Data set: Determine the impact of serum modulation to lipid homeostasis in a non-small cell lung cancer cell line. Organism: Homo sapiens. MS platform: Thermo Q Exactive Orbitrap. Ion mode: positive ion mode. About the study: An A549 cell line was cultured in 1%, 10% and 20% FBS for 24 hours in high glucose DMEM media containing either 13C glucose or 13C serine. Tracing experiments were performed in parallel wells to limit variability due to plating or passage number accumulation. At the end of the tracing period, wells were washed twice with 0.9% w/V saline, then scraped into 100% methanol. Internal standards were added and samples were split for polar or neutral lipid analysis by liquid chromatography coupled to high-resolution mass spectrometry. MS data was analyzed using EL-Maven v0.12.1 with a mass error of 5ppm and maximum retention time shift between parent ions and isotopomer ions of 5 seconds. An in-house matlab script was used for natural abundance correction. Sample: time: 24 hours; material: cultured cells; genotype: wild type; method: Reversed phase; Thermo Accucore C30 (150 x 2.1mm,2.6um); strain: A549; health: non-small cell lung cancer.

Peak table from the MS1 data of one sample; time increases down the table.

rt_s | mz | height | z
117 | 470.368 | 1.0e5 | -
118 | 322.077 | 7.0e4 | -
119 | 399.250 | 9.2e4 | -
119 | 572.435 | 6.8e4 | 1
120 | 848.629 | 1.3e5 | 1
121 | 520.395 | 7.6e4 | -
123 | 549.416 | 6.4e4 | 2
125 | 491.374 | 8.3e4 | -
126 | 411.093 | 9.8e4 | -
128 | 209.073 | 1.7e5 | -
129 | 301.140 | 8.2e4 | -
131 | 234.161 | 1.3e5 | -
132 | 211.088 | 1.2e5 | -
133 | 236.167 | 1.1e5 | -
133 | 253.104 | 8.1e4 | -
133 | 283.102 | 1.2e5 | -
135 | 645.272 | 2.5e5 | 1
135 | 232.154 | 1.8e5 | -
135 | 519.241 | 1.8e5 | -
135 | 389.250 | 1.6e5 | -
135 | 271.115 | 1.5e5 | -
135 | 591.224 | 1.3e5 | -
135 | 279.120 | 1.3e5 | -
135 | 269.135 | 1.2e5 | -
135 | 329.157 | 1.2e5 | -
135 | 283.115 | 1.1e5 | -
135 | 217.104 | 1.1e5 | -
135 | 248.149 | 1.0e5 | -
135 | 343.209 | 9.6e4 | -
135 | 387.235 | 8.3e4 | -
135 | 535.216 | 7.5e4 | -
135 | 343.136 | 7.0e4 | -
135 | 661.245 | 6.5e4 | -
135 | 329.194 | 6.3e4 | -
135 | 369.152 | 6.2e4 | -
135 | 469.168 | 6.0e4 | -
135 | 246.170 | 2.9e5 | -
135 | 295.115 | 2.3e5 | -
135 | 280.092 | 1.6e5 | -
135 | 262.165 | 1.4e5 | -
